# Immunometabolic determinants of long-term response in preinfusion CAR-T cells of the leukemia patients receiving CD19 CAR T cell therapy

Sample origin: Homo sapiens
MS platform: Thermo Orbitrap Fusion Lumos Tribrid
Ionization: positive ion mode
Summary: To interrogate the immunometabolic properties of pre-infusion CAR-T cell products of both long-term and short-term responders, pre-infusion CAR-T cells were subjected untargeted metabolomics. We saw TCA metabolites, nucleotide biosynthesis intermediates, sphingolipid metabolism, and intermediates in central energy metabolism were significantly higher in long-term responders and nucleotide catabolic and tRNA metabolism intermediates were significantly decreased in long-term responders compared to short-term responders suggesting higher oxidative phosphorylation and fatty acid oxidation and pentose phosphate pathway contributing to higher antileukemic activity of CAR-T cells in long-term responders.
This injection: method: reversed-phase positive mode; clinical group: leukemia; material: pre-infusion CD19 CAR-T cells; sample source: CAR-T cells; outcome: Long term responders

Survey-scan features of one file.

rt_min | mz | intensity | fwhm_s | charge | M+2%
5.26 | 779.8837 | 5.6e5 | 3 | - | -
5.26 | 952.8553 | 5.6e5 | 4 | - | -
5.26 | 952.2978 | 4.8e5 | 3 | 3 | -
5.26 | 714.9774 | 4.7e5 | 4 | - | -
5.26 | 1071.8359 | 3.8e5 | 3 | - | -
5.26 | 1071.9606 | 3.6e5 | 3 | - | -
5.26 | 779.9747 | 3.5e5 | 3 | - | -
5.26 | 659.7481 | 3.5e5 | 4 | - | -
5.26 | 1071.2092 | 3.3e5 | 4 | 2 | -
5.26 | 905.8256 | 3.1e5 | 5 | - | -
5.26 | 766.6229 | 3.0e5 | 2 | - | -
5.26 | 123.1168 | 2.9e5 | 5 | - | -
5.26 | 769.2424 | 2.6e5 | 4 | - | -
5.26 | 1224.6670 | 2.5e5 | 3 | - | -
5.26 | 1224.3803 | 2.5e5 | 4 | - | -
5.26 | 1224.5256 | 2.4e5 | 6 | - | -
5.26 | 578.3385 | 2.3e5 | 3 | - | -
5.26 | 659.9018 | 2.3e5 | 3 | - | -
5.26 | 857.9708 | 2.1e5 | 3 | - | -
5.26 | 659.8245 | 2.0e5 | 4 | - | -
5.26 | 659.9800 | 1.9e5 | 4 | - | -
5.26 | 705.1396 | 1.9e5 | 4 | - | -
5.26 | 846.0666 | 1.9e5 | 3 | - | -
5.26 | 1428.6101 | 1.7e5 | 3 | - | -
5.26 | 769.0606 | 1.7e5 | 4 | - | -
5.26 | 659.6714 | 1.7e5 | 4 | - | -
5.26 | 253.1413 | 1.6e5 | 3 | - | -
5.26 | 1071.0831 | 1.6e5 | 3 | - | -
5.27 | 608.3856 | 1.5e6 | 3 | 1 | 9
5.27 | 857.1693 | 6.1e5 | 3 | 2 | -
5.27 | 857.8713 | 3.1e5 | 4 | - | -
5.27 | 769.1514 | 2.4e5 | 3 | - | -
5.28 | 952.1869 | 1.9e5 | 3 | - | -
5.28 | 705.2234 | 1.9e5 | 7 | - | -
5.28 | 390.0716 | 1.7e5 | 2 | - | -
5.29 | 269.1366 | 1.6e5 | 12 | - | -
5.30 | 169.0858 | 9.0e5 | 5 | 1 | -
5.30 | 232.1909 | 7.2e5 | 3 | - | -
5.30 | 1057.0650 | 1.8e5 | 6 | - | -
5.31 | 933.0003 | 4.0e5 | 6 | - | -
